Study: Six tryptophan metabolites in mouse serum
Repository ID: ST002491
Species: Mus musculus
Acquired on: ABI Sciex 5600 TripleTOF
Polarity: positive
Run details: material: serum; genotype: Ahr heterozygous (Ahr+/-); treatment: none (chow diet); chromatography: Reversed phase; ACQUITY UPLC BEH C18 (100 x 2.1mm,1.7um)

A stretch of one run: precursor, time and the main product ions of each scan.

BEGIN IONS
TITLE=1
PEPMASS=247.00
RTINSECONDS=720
229.1763 100
229.1416 73
229.1918 24
107.0870 22
187.1450 22
187.1131 15
161.0878 14
124.9824 12
97.1032 11
124.9708 9
141.9776 6
END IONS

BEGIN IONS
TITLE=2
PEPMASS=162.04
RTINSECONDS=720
73.0283 100
116.0681 33
134.0680 11
57.9345 7
70.0676 6
70.0617 4
END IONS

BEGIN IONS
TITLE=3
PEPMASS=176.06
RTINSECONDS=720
55.9329 100
END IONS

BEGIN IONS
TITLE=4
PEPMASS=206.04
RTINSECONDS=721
193.0706 100
137.0432 88
69.0673 36
155.0181 34
121.0512 30
123.0337 20
55.0556 18
64.9868 15
123.0267 13
175.0611 8
165.0793 8
149.0482 7
87.0425 6
END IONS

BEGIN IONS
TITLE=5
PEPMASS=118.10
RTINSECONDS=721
58.0645 100
72.9365 76
71.9290 32
59.0716 24
55.9338 23
89.9376 22
59.9293 10
76.9353 4
56.0457 3
END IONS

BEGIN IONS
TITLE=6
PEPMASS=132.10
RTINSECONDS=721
73.9370 100
72.9358 91
62.9298 63
90.9010 61
90.9440 58
103.9548 52
71.9277 48
89.9370 44
62.9363 30
89.9452 29
55.9356 23
END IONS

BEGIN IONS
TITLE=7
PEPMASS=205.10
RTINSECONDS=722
115.0492 100
135.0815 54
123.0791 52
130.9225 40
159.0770 39
91.0603 37
135.1101 36
121.0603 34
177.0632 31
187.1079 11
130.0628 9
END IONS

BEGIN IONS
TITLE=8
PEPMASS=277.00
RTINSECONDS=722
259.1314 100
259.1717 26
93.0712 7
152.9675 7
55.0542 4
END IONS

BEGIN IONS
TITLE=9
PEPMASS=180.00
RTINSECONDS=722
135.0814 100
END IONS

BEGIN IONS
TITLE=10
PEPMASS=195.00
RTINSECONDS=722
93.0675 100
95.0480 65
121.0293 57
105.0341 39
177.1290 38
77.0377 33
135.1191 33
125.0543 32
136.0453 22
57.9329 22
95.0539 18
167.0679 18
149.1278 17
79.0570 17
55.0175 14
137.0638 11
END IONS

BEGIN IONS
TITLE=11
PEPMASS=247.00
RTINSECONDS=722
229.1413 100
171.1056 73
229.1750 47
175.1507 28
247.0018 22
99.0791 21
69.0681 17
142.0941 17
129.0706 16
201.1140 10
158.9706 9
60.9306 5
END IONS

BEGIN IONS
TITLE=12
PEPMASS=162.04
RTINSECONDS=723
73.0287 100
116.0715 37
70.0642 9
116.0805 6
70.0717 5
END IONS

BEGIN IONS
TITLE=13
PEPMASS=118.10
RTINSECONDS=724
58.0657 100
72.9375 66
55.9342 33
59.0725 31
71.9309 24
76.9348 14
59.9327 8
89.9351 8
89.9433 5
61.9284 5
END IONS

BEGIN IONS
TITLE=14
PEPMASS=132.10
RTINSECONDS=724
73.9374 100
62.9290 60
90.9024 60
72.9350 39
90.9427 27
89.9439 27
71.9315 24
113.9585 20
55.9350 18
62.9820 16
71.9248 12
56.9353 11
103.9597 10
88.0130 9
END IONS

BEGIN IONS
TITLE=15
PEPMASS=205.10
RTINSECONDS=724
146.0645 100
149.0235 61
117.0489 36
69.0329 27
65.0391 27
196.1216 23
189.1124 23
127.0530 19
79.0544 15
END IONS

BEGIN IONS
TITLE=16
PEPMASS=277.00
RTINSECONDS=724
259.1309 100
236.0081 11
157.1018 7
192.0226 6
163.9938 5
162.9838 5
57.0733 3
67.0529 3
147.0797 3
129.0648 2
END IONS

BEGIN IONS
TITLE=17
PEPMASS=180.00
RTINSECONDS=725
77.0387 100
73.0261 97
136.1060 66
END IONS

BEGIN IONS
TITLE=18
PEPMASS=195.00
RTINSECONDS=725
95.0491 100
167.0720 97
135.0812 55
91.0518 53
177.0944 42
125.0632 35
163.0707 30
163.0827 30
77.0374 28
77.0431 14
107.0881 8
93.0688 8
79.0557 7
END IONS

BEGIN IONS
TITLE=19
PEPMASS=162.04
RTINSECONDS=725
73.0279 100
116.0699 65
70.0670 27
146.0984 14
98.9607 11
144.0603 11
134.0689 11
146.0864 6
131.0720 5
91.0519 2
76.9524 2
END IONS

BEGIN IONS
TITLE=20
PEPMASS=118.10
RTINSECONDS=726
58.0652 100
72.9373 56
59.0725 23
71.9289 22
89.9393 17
55.9343 16
76.9339 10
56.9425 5
59.9298 5
100.9399 4
END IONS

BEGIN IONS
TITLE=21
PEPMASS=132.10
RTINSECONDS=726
72.9338 100
62.9294 81
71.9279 79
62.9812 40
103.9598 30
113.9545 22
90.9032 22
55.9340 21
102.9552 14
90.9371 13
89.9444 11
56.9341 3
END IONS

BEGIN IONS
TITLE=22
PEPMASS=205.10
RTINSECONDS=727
145.0986 100
115.0468 22
END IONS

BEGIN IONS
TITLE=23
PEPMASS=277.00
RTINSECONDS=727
259.1295 100
231.1297 10
151.1176 6
235.1357 5
192.0290 5
END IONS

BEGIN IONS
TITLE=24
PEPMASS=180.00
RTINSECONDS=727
138.1239 100
136.0876 99
80.0564 25
END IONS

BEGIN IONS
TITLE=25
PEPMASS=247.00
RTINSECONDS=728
187.0938 100
229.1478 91
229.1539 80
201.0953 75
187.1111 73
159.0573 67
131.0817 61
158.0681 50
124.0901 44
201.1673 38
124.0783 30
173.1356 17
125.0953 15
END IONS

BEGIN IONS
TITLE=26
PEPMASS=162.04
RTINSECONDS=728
73.0289 100
116.0717 26
70.0646 19
146.1010 14
99.9661 8
116.0631 5
144.0652 5
131.0730 2
57.9335 2
END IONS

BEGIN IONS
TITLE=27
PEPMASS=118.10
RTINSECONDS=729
58.0647 100
72.9368 55
59.0724 22
89.9403 22
71.9293 19
55.9341 16
59.9308 6
76.9316 6
56.9436 3
61.9260 2
END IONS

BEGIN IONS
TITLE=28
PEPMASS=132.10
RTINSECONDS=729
72.9384 100
62.9295 94
73.9385 67
71.9301 46
89.9411 33
61.9288 27
62.9871 25
86.0948 22
72.9299 20
102.9532 16
90.8966 15
90.9033 11
132.1029 9
END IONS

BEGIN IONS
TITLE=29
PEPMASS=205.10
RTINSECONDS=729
149.0238 100
117.0678 71
117.0534 35
93.0680 32
END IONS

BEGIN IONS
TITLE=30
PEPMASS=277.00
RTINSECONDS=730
259.1299 100
231.1268 12
235.1702 7
215.1404 7
180.0923 6
67.0557 6
END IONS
